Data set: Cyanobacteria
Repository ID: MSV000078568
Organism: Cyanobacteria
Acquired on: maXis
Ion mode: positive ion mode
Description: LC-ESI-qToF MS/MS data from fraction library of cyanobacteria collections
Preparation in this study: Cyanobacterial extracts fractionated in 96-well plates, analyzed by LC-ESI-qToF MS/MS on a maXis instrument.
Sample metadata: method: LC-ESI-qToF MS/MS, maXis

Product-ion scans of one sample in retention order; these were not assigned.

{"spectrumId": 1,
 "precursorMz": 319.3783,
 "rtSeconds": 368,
 "moz": [317.206, 275.199, 187.114, 240.987, 205.119, 169.097, 162.971, 205.153, 105.067, 217.158, 283.207, 162.102, 180.983, 190.062, 200.131, 266.140, 211.022, 171.112],
 "height": [1000, 215, 170, 166, 151, 145, 144, 135, 110, 100, 100, 98, 98, 96, 96, 96, 93, 91]}

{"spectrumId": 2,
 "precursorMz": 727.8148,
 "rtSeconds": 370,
 "moz": [226.952, 155.067, 121.102, 357.139, 385.097, 288.921, 435.215, 565.820, 177.081, 193.117, 535.105, 559.109, 715.410, 219.069, 532.140, 277.155, 624.350, 245.141],
 "height": [1000, 925, 887, 887, 887, 868, 849, 849, 830, 830, 830, 830, 830, 811, 811, 793, 793, 773]}

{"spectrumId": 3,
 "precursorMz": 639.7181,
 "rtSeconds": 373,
 "moz": [226.952, 288.918, 599.534, 637.384, 301.177, 537.903, 615.828, 523.255, 420.045, 294.932, 369.258, 389.184, 390.945, 491.019, 501.872, 622.477, 219.146, 353.194],
 "height": [1000, 828, 828, 766, 750, 703, 703, 688, 656, 641, 625, 625, 625, 625, 625, 625, 609, 609]}

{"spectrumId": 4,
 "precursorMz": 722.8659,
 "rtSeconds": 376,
 "moz": [630.831, 686.534, 261.184, 329.230, 153.059, 362.127, 320.059, 652.950, 690.003, 529.431, 335.132, 187.125, 562.861, 667.491, 586.004, 720.496, 645.275, 703.500],
 "height": [1000, 933, 917, 900, 867, 850, 833, 833, 833, 817, 800, 784, 784, 784, 767, 767, 733, 733]}

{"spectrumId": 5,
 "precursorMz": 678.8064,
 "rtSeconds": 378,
 "moz": [371.402, 661.455, 577.939, 632.805, 635.015, 133.113, 226.970, 158.983, 121.060, 135.053, 520.868, 676.108, 630.800, 127.043, 315.198, 226.943, 311.018, 339.193],
 "height": [1000, 933, 917, 883, 867, 817, 817, 783, 767, 767, 767, 767, 750, 733, 717, 700, 700, 700]}

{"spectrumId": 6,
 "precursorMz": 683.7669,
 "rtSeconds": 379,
 "moz": [151.110, 575.315, 297.195, 332.222, 551.860, 254.938, 369.253, 523.104, 341.193, 670.325, 201.060, 251.083, 263.120, 611.322, 332.168, 394.264, 402.193, 624.414],
 "height": [1000, 929, 814, 800, 771, 743, 743, 743, 700, 686, 657, 657, 628, 628, 614, 614, 614, 614]}

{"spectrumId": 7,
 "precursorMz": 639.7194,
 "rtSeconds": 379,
 "moz": [553.295, 419.270, 550.182, 226.949, 300.911, 91.051, 573.807, 479.290, 359.198, 424.907, 499.013, 523.350, 619.427, 303.134, 430.933, 629.256, 636.419, 181.056],
 "height": [1000, 831, 792, 727, 636, 598, 584, 558, 519, 519, 506, 506, 493, 480, 480, 467, 467, 454]}

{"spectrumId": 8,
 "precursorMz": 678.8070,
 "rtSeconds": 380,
 "moz": [644.486, 308.147, 491.309, 519.973, 676.325, 161.103, 675.464, 419.185, 360.893, 253.137, 386.046, 434.895, 511.379, 523.045, 432.186, 493.791, 149.148, 519.284],
 "height": [1000, 947, 842, 842, 824, 789, 789, 772, 754, 736, 736, 736, 719, 719, 702, 702, 684, 684]}

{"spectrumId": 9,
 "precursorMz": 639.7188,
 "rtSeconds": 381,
 "moz": [553.292, 227.126, 513.280, 628.363, 230.116, 313.028, 520.922, 637.430, 173.050, 135.053, 466.126, 489.212, 501.073, 507.158, 375.188, 599.382, 637.383, 555.299],
 "height": [1000, 876, 618, 595, 584, 573, 539, 528, 517, 505, 505, 505, 505, 505, 494, 494, 494, 483]}

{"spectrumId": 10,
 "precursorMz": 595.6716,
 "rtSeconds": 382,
 "moz": [509.274, 324.969, 494.977, 594.089, 460.913, 200.097, 592.064, 412.947, 485.294, 311.144, 402.409, 570.800, 348.201, 280.218, 457.264, 500.860, 548.885, 560.324],
 "height": [1000, 527, 527, 500, 473, 464, 455, 437, 437, 428, 428, 428, 410, 402, 402, 393, 393, 393]}

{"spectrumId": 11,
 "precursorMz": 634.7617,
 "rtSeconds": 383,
 "moz": [228.053, 244.130, 183.097, 226.958, 113.053, 222.107, 523.323, 265.952, 617.411, 280.280, 154.087, 268.965, 220.934, 282.096, 116.116, 367.123, 544.006, 199.088],
 "height": [1000, 806, 716, 716, 686, 686, 686, 642, 642, 627, 612, 612, 582, 567, 552, 552, 552, 537]}

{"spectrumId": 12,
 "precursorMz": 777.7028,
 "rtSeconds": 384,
 "moz": [775.323, 664.239, 662.238, 775.482, 663.235, 665.262, 352.069, 566.179, 609.199, 477.937, 226.948, 288.923, 401.946, 638.776, 638.836, 722.532, 654.186, 514.137],
 "height": [1000, 258, 236, 211, 141, 137, 135, 135, 117, 107, 104, 102, 96, 96, 94, 94, 92, 90]}

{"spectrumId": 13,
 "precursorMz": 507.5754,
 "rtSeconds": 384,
 "moz": [505.308, 155.062, 257.104, 353.190, 105.030, 204.996, 212.983, 275.862, 183.097, 331.216, 500.303, 167.984, 265.962, 421.012, 347.288, 417.772, 447.248, 327.304],
 "height": [1000, 308, 297, 281, 270, 270, 227, 227, 222, 222, 216, 211, 211, 206, 200, 200, 195, 189]}

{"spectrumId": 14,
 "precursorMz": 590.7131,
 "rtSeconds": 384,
 "moz": [574.400, 335.254, 243.117, 469.216, 250.866, 501.787, 514.877, 155.066, 247.205, 211.022, 273.211, 218.069, 239.094, 248.207, 337.103, 352.173, 505.300, 448.971],
 "height": [1000, 788, 761, 718, 690, 676, 676, 662, 634, 619, 619, 606, 606, 606, 591, 591, 563, 549]}

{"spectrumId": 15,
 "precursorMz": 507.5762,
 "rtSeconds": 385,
 "moz": [505.312, 243.148, 162.135, 311.885, 204.145, 216.922, 389.243, 487.306, 214.170, 311.362, 256.080, 279.908, 373.153, 140.002, 325.687, 417.980, 359.417, 379.843],
 "height": [1000, 63, 61, 57, 56, 56, 56, 56, 55, 55, 54, 54, 54, 53, 53, 53, 52, 52]}

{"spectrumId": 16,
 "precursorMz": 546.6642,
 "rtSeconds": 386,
 "moz": [465.227, 498.489, 360.708, 505.323, 147.998, 282.906, 378.170, 177.105, 373.718, 156.089, 505.006, 529.370, 226.947, 527.761, 544.364, 479.356, 50.905, 235.127],
 "height": [1000, 829, 776, 750, 710, 697, 684, 645, 645, 619, 619, 619, 579, 566, 553, 540, 526, 526]}

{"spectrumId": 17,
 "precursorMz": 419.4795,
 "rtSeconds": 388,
 "moz": [353.199, 210.110, 293.140, 397.150, 135.047, 262.862, 127.037, 339.215, 199.093, 155.062, 335.200, 306.212, 333.159, 341.223, 241.071, 370.911, 288.915, 319.227],
 "height": [1000, 607, 584, 573, 562, 562, 550, 539, 528, 506, 506, 472, 461, 449, 438, 427, 416, 416]}

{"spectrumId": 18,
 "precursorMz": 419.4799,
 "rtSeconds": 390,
 "moz": [333.161, 307.920, 197.027, 349.165, 351.886, 283.070, 341.211, 281.893, 319.238, 394.481, 142.061, 292.133, 371.206, 149.021, 149.092, 306.191, 339.193, 315.745],
 "height": [1000, 877, 860, 860, 860, 842, 842, 789, 789, 789, 772, 772, 772, 754, 737, 719, 719, 702]}

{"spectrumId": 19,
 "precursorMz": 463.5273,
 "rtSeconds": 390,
 "moz": [337.163, 417.996, 239.104, 377.189, 273.260, 338.874, 378.206, 383.143, 194.940, 393.182, 337.133, 183.102, 258.909, 416.838, 428.125, 323.221, 392.106, 225.160],
 "height": [1000, 645, 624, 581, 570, 559, 559, 538, 527, 527, 516, 506, 506, 506, 484, 473, 473, 462]}

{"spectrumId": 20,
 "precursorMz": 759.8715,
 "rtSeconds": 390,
 "moz": [757.484, 741.486, 739.478, 756.451, 603.428, 371.168, 414.890, 559.161, 602.392, 95.049, 333.856, 700.385, 563.994, 742.175, 365.170, 389.215, 405.020, 467.236],
 "height": [1000, 268, 238, 238, 222, 218, 213, 209, 209, 201, 197, 197, 193, 184, 180, 180, 180, 180]}

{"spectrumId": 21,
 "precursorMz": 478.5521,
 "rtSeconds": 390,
 "moz": [434.260, 342.215, 476.290, 398.976, 264.157, 214.155, 476.345, 285.136, 405.801, 408.073, 381.155, 331.222, 388.144, 397.177, 286.131, 350.890, 468.807, 329.204],
 "height": [1000, 959, 561, 531, 479, 459, 459, 439, 439, 429, 408, 398, 398, 398, 388, 388, 388, 377]}

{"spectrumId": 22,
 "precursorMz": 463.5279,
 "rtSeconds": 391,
 "moz": [337.163, 199.097, 385.233, 461.281, 214.120, 308.913, 450.832, 257.940, 284.849, 142.058, 260.904, 381.221, 401.185, 221.085, 401.663, 215.082, 236.930, 111.063],
 "height": [1000, 685, 543, 457, 425, 417, 409, 393, 393, 378, 370, 354, 354, 339, 339, 331, 315, 307]}

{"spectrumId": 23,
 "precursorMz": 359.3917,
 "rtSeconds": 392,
 "moz": [357.185, 357.144, 288.913, 188.117, 247.286, 319.238, 102.088, 255.177, 340.356, 342.227, 271.940, 309.823, 226.954, 287.925, 319.309, 334.198, 357.244, 220.929],
 "height": [1000, 507, 486, 402, 402, 366, 345, 345, 331, 331, 324, 324, 317, 317, 317, 317, 317, 310]}

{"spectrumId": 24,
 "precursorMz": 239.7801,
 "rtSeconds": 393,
 "moz": [218.131, 225.143, 162.957, 210.119, 182.089, 170.095, 180.979, 206.100, 134.100, 189.095, 224.125, 165.100, 232.110, 238.110, 109.098, 143.068, 145.000, 154.109],
 "height": [1000, 824, 504, 488, 471, 446, 420, 420, 395, 395, 387, 370, 370, 370, 361, 353, 353, 345]}

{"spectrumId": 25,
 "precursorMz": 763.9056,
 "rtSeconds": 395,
 "moz": [761.515, 760.508, 226.943, 560.870, 759.503, 521.527, 375.258, 586.076, 363.256, 374.253, 701.429, 371.034, 401.261, 431.248, 397.681, 280.058, 574.262, 670.228],
 "height": [1000, 430, 200, 179, 168, 159, 156, 156, 153, 150, 147, 144, 144, 141, 138, 132, 129, 129]}

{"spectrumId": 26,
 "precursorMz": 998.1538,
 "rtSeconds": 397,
 "moz": [226.952, 158.966, 671.991, 693.856, 653.952, 855.398, 476.898, 935.285, 924.448, 933.320, 258.954, 942.760, 441.168, 460.025, 896.292, 947.734, 869.164, 882.642],
 "height": [1000, 950, 917, 883, 850, 833, 800, 767, 750, 750, 733, 733, 717, 717, 717, 717, 700, 700]}

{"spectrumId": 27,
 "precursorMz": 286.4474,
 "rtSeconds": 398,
 "moz": [284.328, 282.347, 268.293, 221.094, 284.286, 268.267, 175.143, 236.122, 240.142],
 "height": [1000, 648, 614, 557, 534, 466, 443, 443, 443]}

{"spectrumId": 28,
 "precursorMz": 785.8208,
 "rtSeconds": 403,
 "moz": [216.927, 226.960, 375.177, 627.506, 367.180, 234.133, 451.292, 551.023, 406.077, 466.835, 534.175, 242.931, 688.148, 398.896, 443.196, 708.703, 488.264, 668.396],
 "height": [1000, 964, 946, 910, 857, 839, 839, 785, 768, 750, 750, 732, 732, 714, 714, 714, 678, 678]}

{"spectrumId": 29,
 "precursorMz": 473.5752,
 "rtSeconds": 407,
 "moz": [354.972, 456.337, 314.911, 389.196, 362.343, 358.874, 195.947, 449.452, 156.121, 238.870, 150.097, 369.154, 263.166, 299.202, 313.219, 408.322, 266.176, 273.106],
 "height": [1000, 1000, 964, 964, 946, 927, 909, 891, 855, 818, 800, 800, 782, 782, 782, 782, 764, 764]}

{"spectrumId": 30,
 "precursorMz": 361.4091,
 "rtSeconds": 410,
 "moz": [359.218, 286.310, 226.951, 158.960, 282.902, 277.238, 195.123, 325.701, 142.977, 303.959, 284.098, 359.368, 321.259, 256.118, 164.913, 306.368, 286.919, 332.196],
 "height": [1000, 199, 141, 137, 134, 112, 103, 99, 92, 92, 89, 89, 87, 85, 81, 81, 80, 80]}

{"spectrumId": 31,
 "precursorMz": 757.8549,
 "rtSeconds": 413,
 "moz": [755.465, 741.486, 494.826, 544.326, 361.264, 718.686, 723.462, 131.073, 417.479, 400.184, 450.025, 375.003, 373.168, 555.877, 572.284, 724.469, 269.145, 333.721],
 "height": [1000, 620, 530, 520, 500, 500, 500, 490, 480, 470, 470, 450, 440, 430, 430, 430, 420, 420]}

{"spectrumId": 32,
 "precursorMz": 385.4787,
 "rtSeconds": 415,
 "moz": [383.211, 369.227, 216.125, 317.154, 321.674, 304.810, 378.724, 258.151, 187.008, 364.991, 371.242, 239.128, 320.985, 322.042, 343.940, 370.969, 307.226, 300.915],
 "height": [1000, 896, 766, 766, 766, 714, 688, 675, 650, 623, 623, 611, 611, 611, 611, 597, 572, 558]}

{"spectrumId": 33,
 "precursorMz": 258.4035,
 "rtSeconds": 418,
 "moz": [179.961, 175.119, 72.032, 158.815, 141.095, 234.941, 256.260, 197.024, 157.108, 178.942, 114.103, 180.104, 235.142, 176.978, 134.966, 232.932],
 "height": [1000, 982, 895, 825, 790, 772, 772, 754, 737, 684, 649, 649, 649, 632, 614, 614]}

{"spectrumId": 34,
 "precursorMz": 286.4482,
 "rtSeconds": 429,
 "moz": [284.330, 268.291, 220.933, 284.291, 255.227, 268.016, 239.066, 266.247, 134.063, 140.986, 163.155, 100.935, 211.033, 95.927, 265.906, 206.869, 225.223, 230.071],
 "height": [1000, 154, 123, 110, 99, 94, 89, 83, 80, 78, 76, 70, 68, 67, 67, 64, 64, 64]}

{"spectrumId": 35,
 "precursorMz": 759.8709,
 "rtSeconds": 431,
 "moz": [757.483, 741.499, 223.131, 739.574, 321.159, 435.231, 517.353, 242.931, 285.142, 407.210, 711.820, 723.465, 227.951, 602.806, 685.748, 249.104, 263.110, 315.225],
 "height": [1000, 200, 135, 132, 127, 122, 122, 119, 119, 119, 119, 119, 116, 116, 114, 108, 108, 108]}

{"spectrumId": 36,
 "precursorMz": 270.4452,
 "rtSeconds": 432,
 "moz": [133.980, 219.113, 229.224, 251.231, 268.133, 171.025, 194.996, 157.949, 153.002, 227.093, 228.134, 254.284, 253.124, 246.866, 188.912],
 "height": [1000, 1000, 960, 920, 900, 860, 860, 820, 800, 800, 800, 800, 780, 760, 720]}

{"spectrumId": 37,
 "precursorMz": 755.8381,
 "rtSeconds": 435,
 "moz": [405.186, 721.484, 741.482, 226.945, 618.823, 256.226, 504.813, 737.455, 255.233, 385.178, 486.871, 601.415, 685.827, 533.306, 558.347, 361.196, 647.738, 567.430],
 "height": [1000, 618, 569, 549, 530, 510, 490, 490, 481, 481, 471, 471, 471, 461, 461, 451, 451, 441]}

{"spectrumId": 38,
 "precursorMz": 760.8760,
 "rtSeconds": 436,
 "moz": [757.482, 758.490, 741.503, 379.211, 167.157, 193.083, 448.073, 613.642, 698.911, 551.329, 742.505, 268.959, 442.811, 711.142, 716.788, 288.913, 226.948, 320.119],
 "height": [1000, 644, 338, 231, 181, 181, 172, 166, 162, 150, 150, 144, 144, 144, 144, 141, 138, 138]}

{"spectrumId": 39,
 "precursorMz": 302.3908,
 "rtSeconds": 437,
 "moz": [300.317, 232.999, 119.082, 168.144, 198.950, 244.920, 200.094, 234.913, 108.961, 188.838, 268.838, 233.084, 111.113, 186.994, 179.140, 192.009, 214.913, 230.914],
 "height": [1000, 938, 875, 875, 860, 813, 750, 750, 719, 719, 719, 703, 672, 672, 657, 657, 657, 657]}

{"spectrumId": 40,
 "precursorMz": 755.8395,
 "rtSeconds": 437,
 "moz": [753.453, 486.869, 599.379, 249.107, 226.948, 278.137, 737.536, 739.468, 309.238, 405.231, 699.516, 724.485, 354.882, 331.910, 587.415, 377.191, 275.160, 473.098],
 "height": [1000, 934, 791, 704, 681, 582, 582, 582, 517, 517, 517, 517, 505, 483, 483, 473, 462, 462]}

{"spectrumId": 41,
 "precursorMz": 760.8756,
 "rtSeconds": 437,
 "moz": [757.483, 758.488, 370.233, 424.901, 288.919, 481.348, 756.466, 472.186, 673.208, 287.162, 366.906, 601.412, 603.428, 418.313, 321.163, 405.195, 378.208, 134.026],
 "height": [1000, 725, 285, 242, 228, 211, 208, 181, 171, 168, 168, 164, 164, 158, 154, 154, 151, 148]}

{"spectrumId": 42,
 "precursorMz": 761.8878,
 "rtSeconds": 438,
 "moz": [759.501, 758.493, 226.948, 505.318, 288.922, 424.897, 757.479, 740.465, 558.291, 422.875, 488.878, 240.966, 302.242, 406.350, 471.075, 585.324, 658.263, 193.061],
 "height": [1000, 403, 147, 110, 109, 104, 89, 76, 71, 69, 69, 67, 67, 67, 67, 67, 67, 64]}

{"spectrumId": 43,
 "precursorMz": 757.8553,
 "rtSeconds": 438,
 "moz": [755.469, 377.193, 567.297, 740.467, 618.328, 556.327, 158.958, 449.295, 670.500, 601.981, 720.522, 226.946, 286.943, 350.894, 518.468, 543.190, 635.787, 575.378],
 "height": [1000, 404, 319, 303, 271, 266, 255, 255, 255, 239, 239, 234, 234, 234, 234, 234, 234, 229]}

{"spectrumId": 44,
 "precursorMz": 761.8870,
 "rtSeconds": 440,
 "moz": [759.502, 758.492, 288.920, 226.952, 757.494, 369.231, 637.370, 684.699, 714.974, 401.233, 139.107, 350.891, 671.275, 629.353, 738.857, 758.023, 247.146, 362.953],
 "height": [1000, 598, 185, 173, 149, 133, 110, 110, 110, 106, 104, 104, 102, 100, 100, 100, 98, 98]}

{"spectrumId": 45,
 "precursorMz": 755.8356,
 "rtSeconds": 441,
 "moz": [345.170, 175.153, 365.125, 541.175, 372.050, 377.196, 95.082, 621.351, 226.949, 639.139, 209.251, 613.027, 127.021, 660.819, 617.302, 715.793, 737.548, 752.527],
 "height": [1000, 982, 946, 928, 910, 893, 875, 875, 839, 839, 786, 786, 750, 750, 732, 732, 732, 732]}

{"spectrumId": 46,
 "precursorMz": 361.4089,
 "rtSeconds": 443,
 "moz": [359.217, 286.314, 301.108, 226.952, 319.241, 282.904, 314.855, 262.330, 198.101, 189.124, 305.224, 346.110, 162.036, 109.063, 154.982, 190.128, 166.869, 295.684],
 "height": [1000, 748, 577, 540, 513, 505, 505, 478, 468, 460, 460, 433, 414, 405, 388, 361, 351, 351]}

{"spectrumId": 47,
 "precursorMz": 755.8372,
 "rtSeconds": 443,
 "moz": [691.687, 739.454, 371.153, 226.952, 426.891, 754.220, 483.342, 525.966, 539.870, 375.212, 753.420, 301.201, 391.212, 414.861, 484.896, 531.759, 574.371, 603.437],
 "height": [1000, 983, 899, 881, 881, 848, 780, 780, 780, 763, 763, 746, 729, 729, 678, 661, 661, 661]}

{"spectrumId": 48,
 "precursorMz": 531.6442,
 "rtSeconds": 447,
 "moz": [419.213, 226.954, 529.815, 369.318, 229.872, 235.129, 236.131, 397.859, 409.234, 512.711, 262.246, 330.910, 135.049, 516.507, 529.366, 359.930, 284.725, 432.806],
 "height": [1000, 965, 947, 894, 877, 807, 807, 807, 790, 790, 772, 754, 737, 737, 737, 719, 702, 702]}

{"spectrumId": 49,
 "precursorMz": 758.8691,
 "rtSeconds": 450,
 "moz": [755.465, 288.919, 756.472, 226.948, 289.131, 397.039, 533.305, 412.211, 107.089, 267.167, 281.178, 669.291, 743.509, 380.270, 525.405, 696.741, 756.156, 369.204],
 "height": [1000, 502, 489, 333, 321, 274, 270, 224, 219, 219, 219, 219, 219, 207, 202, 202, 202, 198]}

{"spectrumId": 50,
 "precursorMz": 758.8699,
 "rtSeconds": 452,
 "moz": [755.464, 756.468, 683.054, 563.393, 288.922, 451.323, 560.819, 154.087, 290.141, 651.274, 532.389, 678.423, 329.873, 434.295, 226.948, 691.348, 650.203, 486.863],
 "height": [1000, 1000, 399, 386, 348, 348, 335, 329, 323, 323, 316, 316, 310, 310, 297, 297, 291, 285]}

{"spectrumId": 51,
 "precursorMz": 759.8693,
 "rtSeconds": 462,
 "moz": [757.481, 740.469, 226.961, 195.093, 743.502, 756.478, 500.237, 492.890, 755.498, 757.382, 403.216, 744.552, 624.281, 615.680, 601.338, 352.895, 474.221, 601.402],
 "height": [1000, 262, 210, 185, 185, 182, 164, 161, 161, 161, 157, 157, 154, 150, 147, 143, 143, 136]}

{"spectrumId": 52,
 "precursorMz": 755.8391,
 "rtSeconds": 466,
 "moz": [377.190, 599.388, 226.952, 226.973, 753.463, 739.472, 449.261, 242.928, 752.182, 600.390, 648.792, 557.332, 643.345, 747.056, 321.153, 474.888, 575.392, 362.926],
 "height": [1000, 971, 804, 804, 686, 667, 569, 529, 500, 490, 490, 480, 480, 480, 471, 471, 471, 461]}

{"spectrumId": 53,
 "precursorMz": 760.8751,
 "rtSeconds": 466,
 "moz": [757.481, 758.488, 226.952, 756.489, 269.971, 690.839, 702.329, 492.879, 135.053, 381.077, 420.885, 522.440, 728.744, 365.113, 391.220, 757.567, 351.893, 560.874],
 "height": [1000, 820, 415, 255, 195, 174, 174, 170, 163, 160, 160, 160, 160, 156, 156, 153, 149, 145]}

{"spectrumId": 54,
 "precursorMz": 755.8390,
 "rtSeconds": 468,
 "moz": [753.486, 407.197, 226.948, 377.189, 486.858, 645.356, 617.325, 599.393, 405.183, 400.846, 557.349, 401.267, 584.405, 301.174, 304.196, 461.246, 713.452, 379.211],
 "height": [1000, 808, 750, 682, 644, 634, 596, 587, 567, 510, 500, 481, 471, 452, 452, 452, 452, 442]}

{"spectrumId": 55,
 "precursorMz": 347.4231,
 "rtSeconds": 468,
 "moz": [267.164, 224.137, 285.082, 129.104, 177.123, 331.189, 285.169, 288.141, 345.234],
 "height": [1000, 803, 787, 640, 623, 606, 590, 574, 443]}

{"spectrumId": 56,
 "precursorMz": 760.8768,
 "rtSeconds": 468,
 "moz": [757.486, 758.481, 624.847, 739.453, 391.212, 718.276, 435.290, 439.326, 755.887, 226.952, 294.939, 488.315, 756.965, 713.654, 232.887, 351.170, 379.952, 420.273],
 "height": [1000, 624, 255, 228, 193, 169, 162, 162, 162, 159, 159, 159, 141, 138, 134, 134, 134, 134]}

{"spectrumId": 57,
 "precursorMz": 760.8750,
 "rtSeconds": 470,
 "moz": [757.490, 758.486, 742.490, 741.496, 741.552, 743.515, 493.889, 307.219, 622.864, 758.843, 612.125, 347.253, 647.381, 389.188, 459.330, 292.899, 381.307, 373.268],
 "height": [1000, 671, 197, 183, 163, 154, 152, 138, 135, 129, 126, 124, 124, 121, 121, 118, 118, 115]}

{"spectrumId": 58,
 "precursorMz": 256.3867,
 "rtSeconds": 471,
 "moz": [102.088, 221.881, 114.090, 203.139, 156.094, 238.252, 247.114, 237.212, 247.282, 144.112, 221.088, 158.094, 194.071, 180.978, 241.046, 130.976, 187.054, 200.933],
 "height": [1000, 655, 643, 643, 607, 607, 595, 571, 559, 536, 536, 524, 524, 512, 512, 500, 500, 500]}

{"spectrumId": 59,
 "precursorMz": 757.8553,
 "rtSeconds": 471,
 "moz": [755.478, 391.206, 739.475, 414.233, 460.861, 556.852, 509.091, 226.949, 274.188, 419.284, 446.360, 106.040, 359.839, 322.709, 745.832, 755.151, 329.045, 369.838],
 "height": [1000, 647, 433, 320, 313, 313, 307, 300, 300, 293, 293, 287, 280, 273, 273, 273, 267, 267]}

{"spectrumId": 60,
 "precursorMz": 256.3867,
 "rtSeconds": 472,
 "moz": [198.997, 178.989, 197.135, 142.091, 179.099, 111.119, 171.137, 195.916, 230.989, 184.980, 224.882, 198.936, 214.137, 126.980, 209.781, 187.070, 97.100, 211.202],
 "height": [1000, 902, 853, 820, 787, 755, 755, 755, 755, 738, 738, 722, 722, 705, 672, 656, 623, 623]}

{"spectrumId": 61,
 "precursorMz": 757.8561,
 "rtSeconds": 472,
 "moz": [755.469, 391.205, 230.929, 235.136, 610.068, 176.993, 288.909, 399.205, 271.015, 419.869, 444.302, 740.462, 232.122, 529.434, 226.961, 746.875, 179.061, 574.995],
 "height": [1000, 550, 515, 379, 350, 336, 336, 336, 329, 329, 322, 322, 314, 314, 307, 307, 300, 300]}

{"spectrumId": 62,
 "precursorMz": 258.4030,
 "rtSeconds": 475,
 "moz": [256.261, 256.300, 117.063, 200.962, 157.079, 179.967, 188.983, 186.195, 241.278, 187.163, 75.953, 89.008, 103.072, 198.112, 145.981, 201.030, 242.008, 162.977],
 "height": [1000, 284, 220, 199, 196, 189, 182, 179, 172, 152, 139, 139, 135, 135, 132, 128, 125, 118]}

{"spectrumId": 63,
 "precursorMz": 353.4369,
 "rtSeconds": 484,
 "moz": [288.920, 226.952, 331.297, 351.298, 338.338, 344.202, 243.089, 351.140, 294.720, 319.291, 327.168, 144.885, 225.130, 240.907, 305.255, 122.050, 331.323, 310.152],
 "height": [1000, 887, 791, 609, 583, 513, 470, 461, 444, 426, 426, 418, 418, 418, 418, 409, 409, 400]}

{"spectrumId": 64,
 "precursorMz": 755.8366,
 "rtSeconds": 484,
 "moz": [740.472, 741.484, 326.675, 753.459, 555.835, 616.727, 438.368, 323.203, 648.397, 346.880, 391.210, 600.372, 389.781, 405.040, 571.785, 621.356, 625.345, 278.891],
 "height": [1000, 967, 950, 850, 817, 783, 750, 733, 733, 717, 700, 700, 684, 684, 684, 684, 684, 667]}

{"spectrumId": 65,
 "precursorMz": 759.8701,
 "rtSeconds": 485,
 "moz": [757.485, 226.948, 741.478, 391.211, 756.463, 691.462, 629.162, 683.298, 409.171, 755.471, 244.164, 556.652, 654.858, 741.518, 205.098, 647.445, 336.921, 158.022],
 "height": [1000, 83, 83, 70, 68, 54, 50, 50, 47, 47, 46, 46, 45, 45, 44, 44, 42, 41]}

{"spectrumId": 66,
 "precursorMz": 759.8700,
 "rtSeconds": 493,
 "moz": [757.484, 756.471, 321.160, 741.479, 173.103, 538.738, 417.203, 621.133, 445.218, 563.390, 670.465, 755.461, 288.911, 739.474, 485.148, 468.997, 746.415, 647.374],
 "height": [1000, 128, 123, 110, 102, 101, 93, 89, 88, 88, 88, 88, 86, 86, 84, 82, 82, 80]}

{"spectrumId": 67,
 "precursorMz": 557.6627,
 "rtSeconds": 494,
 "moz": [525.378, 527.380, 220.087, 526.373, 216.919, 294.939, 444.310, 152.066, 292.902, 498.908, 350.898, 528.387, 177.115, 185.059, 187.030, 285.919, 331.088, 331.161],
 "height": [1000, 992, 518, 482, 446, 396, 367, 360, 353, 345, 331, 331, 324, 324, 324, 324, 324, 317]}

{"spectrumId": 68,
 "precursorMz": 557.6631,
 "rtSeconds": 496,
 "moz": [495.352, 220.091, 527.381, 288.921, 526.370, 345.244, 486.865, 155.104, 218.913, 432.033, 277.177, 221.139, 506.460, 274.143, 554.377, 554.831, 278.894, 272.948],
 "height": [1000, 849, 615, 536, 510, 497, 477, 418, 392, 386, 372, 366, 360, 353, 353, 346, 333, 327]}

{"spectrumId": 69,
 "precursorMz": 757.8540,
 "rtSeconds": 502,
 "moz": [755.472, 391.202, 222.932, 151.999, 197.049, 743.524, 338.214, 655.381, 645.364, 710.769, 220.934, 226.949, 586.421, 668.733, 739.460, 380.195, 642.315, 316.905],
 "height": [1000, 477, 360, 346, 327, 307, 301, 301, 294, 294, 281, 274, 274, 274, 274, 268, 261, 255]}

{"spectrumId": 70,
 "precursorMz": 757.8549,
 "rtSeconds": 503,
 "moz": [755.469, 226.948, 353.949, 226.985, 158.962, 475.707, 662.783, 272.189, 712.097, 539.144, 724.442, 247.145, 392.208, 739.480, 723.430, 488.899, 589.722, 621.107],
 "height": [1000, 447, 420, 360, 353, 340, 340, 327, 320, 313, 313, 300, 300, 300, 293, 287, 287, 287]}

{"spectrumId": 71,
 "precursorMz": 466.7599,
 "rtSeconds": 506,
 "moz": [393.861, 141.144, 411.238, 419.878, 295.099, 348.260, 352.887, 331.005, 413.363, 422.855, 194.929, 152.039, 227.057, 325.281, 412.737, 209.153, 321.010, 383.155],
 "height": [1000, 863, 848, 788, 742, 742, 697, 681, 681, 667, 651, 636, 636, 636, 636, 621, 621, 621]}

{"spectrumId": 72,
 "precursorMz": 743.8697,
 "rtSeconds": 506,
 "moz": [725.494, 741.488, 726.509, 363.205, 135.000, 353.074, 694.039, 443.335, 737.840, 254.142, 506.343, 606.379, 725.605, 197.952, 576.328, 459.172, 695.785, 710.548],
 "height": [1000, 961, 716, 368, 316, 316, 303, 290, 290, 277, 277, 277, 277, 271, 258, 252, 252, 252]}

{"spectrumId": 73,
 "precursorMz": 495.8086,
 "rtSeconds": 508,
 "moz": [158.958, 362.934, 350.309, 493.321, 494.229, 406.294, 435.809, 319.042, 227.951, 493.031, 363.890, 492.770, 487.844, 493.376, 288.917, 151.147, 321.848, 476.389],
 "height": [1000, 957, 855, 826, 812, 768, 754, 739, 725, 725, 710, 710, 681, 638, 623, 594, 594, 594]}

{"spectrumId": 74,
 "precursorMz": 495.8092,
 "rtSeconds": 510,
 "moz": [226.997, 158.995, 373.806, 265.305, 315.258, 337.366, 392.340, 480.313, 493.345, 222.078, 263.186, 347.288, 363.003, 344.871, 381.470, 469.425, 493.256, 492.510],
 "height": [1000, 841, 716, 580, 523, 523, 512, 489, 489, 466, 466, 455, 455, 443, 432, 432, 421, 409]}
